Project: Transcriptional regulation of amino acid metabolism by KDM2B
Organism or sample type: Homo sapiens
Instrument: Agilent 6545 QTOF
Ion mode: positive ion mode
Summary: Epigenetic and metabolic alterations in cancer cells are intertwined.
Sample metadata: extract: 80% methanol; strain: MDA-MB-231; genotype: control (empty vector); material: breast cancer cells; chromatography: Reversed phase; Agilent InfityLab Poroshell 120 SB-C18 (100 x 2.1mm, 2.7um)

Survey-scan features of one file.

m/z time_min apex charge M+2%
366.1746 8.77 3.1e5 1 -
669.3458 8.77 1.9e5 3 -
344.2541 8.81 4.8e5 1 -
143.1063 8.81 2.9e5 - -
97.0650 8.82 2.5e5 - -
316.2250 8.82 2.0e5 - -
659.6545 8.83 3.4e5 3 -
536.8041 8.83 2.0e5 2 -
335.1050 8.84 7.7e5 - -
160.0424 8.84 7.0e5 - -
380.1635 8.84 6.9e5 1 5
272.1305 8.84 4.7e5 1 -
664.9858 8.84 2.4e5 3 -
460.1200 8.84 2.2e5 1 -
86.0604 8.87 2.3e5 - -
390.2112 8.87 1.7e5 - -
418.2424 8.88 1.7e5 - -
272.0336 8.90 3.3e5 - -
127.0387 8.90 2.3e5 - -
194.1172 8.91 4.8e5 - -
240.0071 8.91 2.7e5 - -
284.6651 8.92 1.1e6 2 -
568.3223 8.92 2.9e5 1 -
409.1431 8.92 2.8e5 1 30
676.3644 8.92 2.5e5 1 -
360.2365 8.92 1.7e5 1 -
583.3064 8.94 5.0e5 2 -
777.4070 8.94 3.3e5 3 -
583.5570 8.95 7.0e5 2 -
587.3053 8.95 2.7e5 2 -
587.5557 8.95 2.6e5 2 -
782.7386 8.95 1.9e5 3 -
366.2010 8.97 6.0e5 1 5
258.1694 8.97 5.1e5 - -
303.2270 8.97 3.5e5 - -
86.0969 8.98 2.1e5 - -
547.3308 8.98 2.0e5 - -
697.3709 8.98 2.0e5 2 -
929.4944 8.98 1.8e5 - -
644.7977 9.00 3.2e5 2 -
664.3438 9.00 3.0e5 2 -
290.1585 9.00 2.2e5 - -
697.1216 9.00 1.8e5 2 -
830.4427 9.01 7.3e5 3 -
107.0524 9.02 4.5e5 - -
364.2315 9.02 3.1e5 1 -
121.0678 9.02 2.9e5 - -
336.2002 9.02 2.6e5 1 -
481.2100 9.02 2.2e5 1 -
155.1064 9.02 1.9e5 - -
259.2381 9.03 2.7e5 2 -
848.7643 9.03 2.2e5 3 -
907.4921 9.03 1.7e5 2 -
172.9763 9.05 7.4e5 - -
376.2247 9.05 5.0e5 1 -
774.6364 9.05 2.4e5 2 -
799.7361 9.05 1.7e5 3 -
774.3854 9.05 1.7e5 2 -
362.2161 9.07 3.8e5 1 -
334.1849 9.07 3.7e5 1 -
634.6085 9.07 2.4e5 2 -
845.8092 9.07 1.7e5 3 -
204.1014 9.08 1.2e6 1 -
249.1588 9.08 5.2e5 1 -
838.4274 9.08 4.0e5 2 -
634.8588 9.08 2.9e5 2 -
369.2338 9.08 2.3e5 - -
94.0653 9.08 2.0e5 - -
838.1747 9.08 1.8e5 2 -
130.9874 9.08 1.8e5 - -
474.7443 9.09 1.0e6 2 -
291.1151 9.10 8.3e5 - -
699.3562 9.10 4.8e5 2 -
466.5722 9.10 4.4e5 3 -
130.1588 9.10 2.5e5 - -
352.2322 9.13 2.9e5 - -
536.3081 9.14 3.0e5 1 -
257.0912 9.14 2.9e5 - -
465.3759 9.14 1.7e5 - -
190.1795 9.16 1.1e6 - -
714.3251 9.16 3.6e5 2 -
381.1101 9.16 2.6e5 - -
722.8390 9.16 2.5e5 2 -
248.2018 9.16 2.4e5 - -
572.6563 9.16 2.3e5 3 -
278.1933 9.17 1.1e6 - -
276.0647 9.17 9.7e5 - -
189.1289 9.17 9.2e5 - -
233.1899 9.17 7.3e5 - -
107.0857 9.17 7.0e5 - -
245.0461 9.17 6.8e5 - -
277.1969 9.17 5.5e5 - -
81.0703 9.17 5.5e5 1 -
261.1001 9.17 3.4e5 - -
94.0416 9.17 3.2e5 - -
136.0615 9.17 3.2e5 - -
229.0742 9.17 2.6e5 - -
292.2089 9.17 2.5e5 - -
188.1326 9.17 2.2e5 - -
646.8426 9.17 1.7e5 - -
153.1269 9.17 1.6e5 - -
86.0968 9.18 2.4e5 - -
810.1533 9.18 2.3e5 2 -
562.2491 9.18 1.8e5 2 -
172.9763 9.20 7.5e5 - -
215.0696 9.20 7.5e5 1 -
86.0604 9.20 2.1e5 - -
810.4039 9.20 2.0e5 - -
360.2369 9.20 1.9e5 - -
387.2586 9.20 1.6e5 - -
515.1689 9.21 4.2e5 1 -
351.1905 9.21 2.7e5 - -
209.2007 9.21 1.8e5 - -
239.1269 9.21 1.6e5 - -
563.7975 9.23 2.0e5 2 -
303.2270 9.24 3.1e5 - -
575.2927 9.24 2.6e5 2 -
344.2533 9.25 4.5e5 1 -
453.3418 9.25 3.2e5 1 -
468.5829 9.25 2.0e5 3 -
562.4978 9.27 1.6e6 - -
702.3701 9.27 1.5e6 2 -
562.0968 9.27 1.2e6 1 -
562.6998 9.27 8.3e5 - -
936.1559 9.27 6.8e5 3 -
536.2937 9.27 4.3e5 2 -
562.8998 9.27 4.0e5 - -
468.7490 9.27 2.8e5 3 -
608.3848 9.28 1.3e6 1 7
313.2086 9.28 8.1e5 2 -
761.1935 9.28 4.8e5 1 17
381.6015 9.28 3.5e5 - -
1080.0568 9.28 2.1e5 2 -
304.6954 9.28 1.7e5 2 -
381.1108 9.29 1.3e6 1 5
426.1685 9.29 2.3e5 1 -
745.7105 9.30 7.1e5 3 -
222.2058 9.30 3.4e5 - -
582.6531 9.30 2.5e5 3 -
686.8822 9.30 2.3e5 2 -
703.6241 9.30 1.8e5 - -
103.0755 9.31 1.0e6 - -
262.2005 9.31 3.1e5 1 -
155.1173 9.31 3.0e5 - -
229.1906 9.31 2.3e5 - -
814.4102 9.34 6.5e5 3 -
729.3539 9.34 1.9e5 3 -
819.0814 9.34 1.6e5 3 -
809.0800 9.35 1.4e6 3 -
311.1216 9.35 4.6e5 1 -
614.8147 9.35 2.0e5 2 -
515.1683 9.37 4.3e5 1 -
86.0605 9.37 2.2e5 - -
290.1953 9.37 2.2e5 - -
262.1644 9.38 2.8e5 - -
299.1483 9.40 9.3e5 - -
316.1751 9.40 6.6e5 1 -
344.2056 9.40 4.6e5 1 -
321.5974 9.41 7.7e5 - -
370.2014 9.41 1.9e5 1 -
228.1585 9.43 3.9e5 - -
273.2163 9.43 2.2e5 - -
205.0025 9.44 6.4e5 - -
247.2009 9.44 3.4e5 - -
375.0969 9.44 2.2e5 - -
1122.3860 9.44 2.1e5 - -
274.1643 9.44 1.6e5 - -
134.9961 9.45 4.2e5 - -
202.1430 9.45 3.7e5 1 -
632.8196 9.45 3.5e5 - -
184.1327 9.45 2.6e5 - -
503.2680 9.45 2.5e5 3 -
322.0994 9.45 2.4e5 - -
636.5691 9.45 2.3e5 2 -
169.1330 9.47 5.9e5 - -
318.1898 9.47 5.9e5 - -
632.5705 9.47 3.8e5 2 -
288.1800 9.47 2.8e5 - -
632.3183 9.47 2.7e5 1 -
842.7558 9.47 2.3e5 3 -
636.3177 9.47 2.1e5 2 -
227.1274 9.48 2.2e5 - -
111.0805 9.48 2.0e5 - -
139.1114 9.48 1.6e5 - -
245.1377 9.49 4.1e5 - -
280.1751 9.49 4.1e5 - -
251.1845 9.49 2.2e5 - -
1053.5420 9.49 1.6e5 2 -
366.2011 9.51 1.2e6 1 4
135.0802 9.51 7.2e5 - -
325.1205 9.53 2.4e5 1 -
652.4119 9.54 4.2e5 1 -
262.2007 9.54 2.3e5 - -
292.1743 9.54 1.7e5 - -
335.2214 9.55 1.2e6 2 -
326.7083 9.55 1.7e5 2 -
107.0703 9.56 5.9e5 - -
408.2123 9.56 1.7e5 1 -
242.1742 9.56 1.6e5 - -
295.9405 9.57 9.8e5 3 -
